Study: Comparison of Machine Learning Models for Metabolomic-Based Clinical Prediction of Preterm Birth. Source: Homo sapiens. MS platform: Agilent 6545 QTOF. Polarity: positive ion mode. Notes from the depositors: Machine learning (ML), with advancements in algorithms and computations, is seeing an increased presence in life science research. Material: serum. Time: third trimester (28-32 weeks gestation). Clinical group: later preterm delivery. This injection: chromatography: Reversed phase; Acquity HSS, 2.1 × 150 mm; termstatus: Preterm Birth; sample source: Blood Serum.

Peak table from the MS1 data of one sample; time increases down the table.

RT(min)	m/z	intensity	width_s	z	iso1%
9.67	235.166	4.0e2	3	-	-
9.68	524.273	4.5e2	3	-	-
9.69	293.150	7.6e2	4	-	-
9.69	503.295	4.7e2	2	-	-
9.69	575.885	3.2e2	7	-	-
9.70	78.999	4.3e2	12	-	-
9.70	138.980	4.1e2	10	-	-
9.70	92.006	3.7e2	13	-	-
9.70	440.279	3.1e2	8	-	-
9.70	101.071	3.1e2	2	-	-
9.70	525.302	9.8e2	8	-	-
9.70	414.785	4.6e2	10	-	-
9.71	568.337	1.3e3	5	1	30
9.71	578.864	6.4e2	13	-	-
9.71	303.646	4.6e2	3	-	-
9.71	294.206	4.2e2	3	-	-
9.71	604.291	9.7e2	5	-	-
9.71	590.320	6.7e2	4	-	-
9.71	619.255	4.8e2	4	-	-
9.72	539.312	1.6e3	4	2	55
9.72	200.201	1.3e3	4	-	-
9.72	330.117	3.8e2	6	-	-
9.72	275.161	3.1e2	3	-	-
9.72	287.632	7.2e2	6	-	-
9.72	548.299	3.5e2	2	-	-
9.72	341.207	3.3e2	3	-	-
9.72	607.400	3.2e2	2	-	-
9.73	627.297	1.5e3	4	1	34
9.73	287.130	9.8e2	5	-	-
9.73	621.280	8.6e2	5	-	-
9.73	289.631	8.0e2	6	-	-
9.73	271.657	5.5e2	5	-	-
9.73	281.643	3.5e2	3	-	-
9.73	550.303	3.5e2	3	-	-
9.73	642.246	3.0e2	3	-	-
9.73	558.291	3.0e2	2	-	-
9.74	610.307	1.2e3	4	1	26
9.74	551.312	6.6e2	4	2	69
9.74	812.539	3.0e2	5	-	-
9.74	563.374	4.5e2	4	-	-
